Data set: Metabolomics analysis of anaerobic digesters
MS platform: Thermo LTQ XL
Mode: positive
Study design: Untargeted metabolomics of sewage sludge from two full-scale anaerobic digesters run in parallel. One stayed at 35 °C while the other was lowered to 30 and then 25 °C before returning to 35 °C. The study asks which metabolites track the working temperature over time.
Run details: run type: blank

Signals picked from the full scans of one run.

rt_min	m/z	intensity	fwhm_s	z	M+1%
10.55	325.073	7.6e4	29	-	-
10.55	286.097	1.8e4	4	-	-
10.55	164.079	1.2e4	30	-	-
10.55	286.093	1.1e4	17	-	-
10.55	305.156	8.1e3	4	-	-
10.55	182.031	6.8e3	11	-	-
10.56	268.103	4.4e4	62	-	-
10.56	124.086	7.8e3	45	-	-
10.58	96.921	2.0e4	9	-	-
10.58	277.061	9.5e3	4	-	-
10.59	286.128	2.0e4	30	-	-
10.59	366.054	1.2e4	8	-	-
10.62	165.109	1.9e5	28	1	7
10.62	239.106	3.4e4	15	-	-
10.62	286.183	1.2e4	30	-	-
10.62	98.975	9.3e3	17	-	-
10.62	330.337	5.2e3	10	-	-
10.64	120.966	2.3e5	5	-	-
10.64	146.099	1.4e4	13	-	-
10.64	194.606	7.3e3	5	-	-
10.65	419.276	2.3e4	66	-	-
10.65	451.150	1.2e4	27	-	-
10.65	601.189	9.1e3	5	-	-
10.70	105.042	3.8e4	20	-	-
10.70	288.119	2.8e4	3	-	-
10.70	286.100	1.9e4	14	-	-
10.70	269.100	1.4e4	7	-	-
10.71	240.999	3.3e4	27	-	-
10.71	324.077	1.3e4	25	-	-
10.71	411.321	5.6e3	7	-	-
10.73	180.978	7.9e4	23	-	-
10.73	325.072	7.4e4	12	-	-
10.73	158.012	2.8e4	32	-	-
10.73	382.028	2.2e4	23	-	-
10.73	330.077	2.0e4	16	-	-
10.73	202.969	2.0e4	21	-	-
10.73	286.089	1.1e4	8	-	-
10.73	158.985	1.1e4	28	-	-
10.73	80.947	9.6e3	19	-	-
10.74	278.955	2.8e4	18	-	-
10.74	345.170	2.8e4	17	-	-
10.74	186.995	1.7e4	23	-	-
10.76	104.992	3.5e5	19	-	-
10.76	308.102	1.7e4	8	-	-
10.76	193.144	1.0e4	13	-	-
10.77	286.097	2.1e4	12	-	-
10.77	146.093	2.1e4	12	-	-
10.77	165.013	1.9e4	22	-	-
10.77	180.987	1.4e4	19	-	-
10.77	77.004	6.6e3	12	-	-
10.79	286.123	3.4e4	16	-	-
10.79	286.128	2.3e4	30	-	-
10.79	594.204	1.7e4	22	-	-
10.79	366.054	1.6e4	13	-	-
10.79	286.100	1.5e4	8	-	-
10.79	406.072	8.8e3	20	-	-
10.80	262.981	2.7e4	17	-	-
10.80	455.348	8.4e3	7	-	-
10.82	463.302	2.2e4	36	-	-
10.82	346.051	1.8e4	21	-	-
10.83	286.108	5.9e4	12	-	-
10.83	222.005	2.9e4	21	-	-
10.83	466.622	1.6e4	9	-	-
10.83	459.137	1.6e4	11	2	54
10.83	218.943	1.2e4	17	-	-
10.83	122.964	9.7e3	23	-	-
10.83	372.347	7.2e3	7	-	-
10.85	120.966	2.4e5	13	-	-
10.85	286.106	4.4e4	39	-	-
10.85	311.096	6.4e3	7	-	-
10.85	328.064	5.4e3	5	-	-
10.86	286.101	2.4e4	11	-	-
10.86	182.031	7.6e3	12	-	-
10.88	593.201	6.0e4	55	-	-
10.88	269.103	1.0e4	13	-	-
10.88	82.026	7.4e3	23	-	-
10.89	450.649	2.1e4	23	-	-
10.89	158.984	6.6e3	5	-	-
10.89	60.057	6.2e3	6	-	-
10.91	286.090	1.6e4	19	-	-
10.91	255.600	9.4e3	24	-	-
10.92	268.097	4.6e4	12	-	-
10.92	146.094	1.6e4	8	-	-
10.92	286.137	1.2e4	6	-	-
10.92	274.273	1.1e4	10	-	-
10.92	502.372	6.8e3	6	-	-
10.92	77.004	5.4e3	7	-	-
10.94	165.109	3.0e5	11	1	4
10.94	286.093	1.2e4	4	-	-
10.94	139.990	6.5e3	8	-	-
10.95	158.912	3.8e4	8	-	-
10.95	289.113	2.3e4	6	-	-
10.95	218.974	1.7e4	10	-	-
10.95	286.134	1.6e4	6	-	-
10.95	463.304	1.5e4	8	-	-
10.95	133.027	1.4e4	4	-	-
10.95	263.178	1.3e4	7	-	-
10.95	141.113	1.2e4	8	-	-
10.95	284.085	8.7e3	9	-	-
10.95	151.096	8.4e3	9	-	-
10.95	163.132	7.4e3	6	-	-
10.95	193.144	5.3e3	5	-	-
10.97	176.139	7.8e4	12	-	-
10.97	449.216	4.9e4	25	-	-
10.97	178.125	4.6e4	99	-	-
10.97	164.171	2.3e4	25	-	-
10.97	207.158	9.9e3	14	-	-
10.97	306.263	7.1e3	8	-	-
10.98	166.106	1.7e5	55	-	-
10.98	142.938	2.3e4	6	-	-
10.98	324.061	1.5e4	3	-	-
10.98	444.019	1.1e4	13	-	-
10.98	455.347	1.0e4	7	-	-
10.98	180.894	1.0e4	8	-	-
10.98	268.093	9.2e3	10	-	-
10.98	268.082	8.1e3	18	-	-
10.98	428.044	5.9e3	8	-	-
11.00	174.886	1.3e4	27	-	-
11.00	281.189	1.3e4	11	-	-
11.01	268.103	4.9e4	28	-	-
11.01	288.117	3.6e4	12	-	-
11.01	269.098	1.1e4	19	-	-
11.01	237.969	8.8e3	16	-	-
11.03	105.042	2.5e4	9	-	-
11.03	122.964	9.1e3	4	-	-
11.03	286.082	9.1e3	12	-	-
11.04	268.099	2.2e4	8	-	-
11.04	286.097	2.2e4	12	-	-
11.04	124.094	1.2e4	27	-	-
11.04	601.188	1.1e4	14	-	-
11.04	595.197	9.5e3	32	-	-
11.04	117.113	9.1e3	20	-	-
11.06	164.107	6.4e4	19	-	-
11.06	324.061	2.3e4	11	-	-
11.06	146.099	1.4e4	20	-	-
11.06	327.071	7.0e3	7	-	-
11.07	104.992	8.8e4	10	-	-
11.07	286.122	4.0e4	7	-	-
11.07	507.328	1.4e4	71	-	-
11.07	77.004	7.3e3	5	-	-
11.09	571.219	1.9e4	44	-	-
11.09	167.110	1.1e4	17	-	-
11.09	372.346	9.1e3	20	-	-
11.10	269.100	1.1e4	6	-	-
11.10	554.209	8.0e3	7	-	-
11.12	60.063	2.0e4	50	-	-
11.12	166.114	1.4e4	19	-	-
11.13	451.213	6.9e3	4	-	-
11.13	459.635	5.5e3	9	-	-
11.15	270.093	9.7e3	12	-	-
11.16	131.162	1.4e4	25	-	-
11.16	256.964	1.1e4	23	-	-
11.16	502.373	9.7e3	12	-	-
11.16	302.305	8.3e3	31	-	-
11.16	527.194	6.0e3	7	-	-
11.18	288.120	3.1e4	7	-	-
11.18	459.137	1.4e4	35	-	-
11.18	286.183	1.2e4	44	-	-
11.18	255.600	9.6e3	36	-	-
11.19	286.124	3.4e4	9	-	-
11.19	222.152	1.4e4	13	-	-
11.22	88.075	1.3e5	125	-	-
11.22	316.985	1.4e4	8	-	-
11.22	324.079	1.3e4	17	-	-
11.22	269.100	1.2e4	43	-	-
11.22	79.991	1.1e4	11	-	-
11.23	286.137	1.0e4	6	-	-
11.23	262.201	6.4e3	8	-	-
11.25	567.327	1.0e4	15	-	-
11.25	289.121	7.7e3	8	-	-
11.26	79.029	7.0e3	7	-	-
11.28	463.302	1.6e4	7	-	-
11.28	164.079	1.5e4	35	-	-
11.28	164.140	1.4e4	32	-	-
11.28	286.044	1.4e4	35	-	-
11.28	287.121	1.3e4	55	-	-
11.29	288.110	3.6e5	173	-	-
11.29	101.071	5.9e4	52	-	-
11.29	286.128	2.7e4	11	-	-
11.29	104.107	2.0e4	13	-	-
11.29	158.985	9.8e3	21	-	-
11.29	254.156	7.8e3	15	-	-
11.29	262.981	7.1e3	4	-	-
11.31	286.106	5.9e4	11	-	-
11.31	165.107	1.3e4	16	-	-
11.31	165.013	7.3e3	8	-	-
11.32	286.093	1.7e4	19	-	-
11.32	105.042	1.6e4	23	-	-
11.32	112.895	1.5e4	17	-	-
11.32	459.633	1.1e4	13	-	-
11.34	98.975	1.2e4	29	-	-
11.35	309.098	4.1e4	15	-	-
11.35	241.049	9.2e3	15	-	-
11.35	77.004	8.2e3	18	-	-
11.35	146.099	7.7e3	9	-	-
11.37	326.066	8.3e4	30	-	-
11.37	166.114	1.3e4	17	-	-
11.37	370.330	8.3e3	16	-	-
11.38	268.097	5.9e4	5	-	-
11.38	77.071	1.1e4	32	-	-
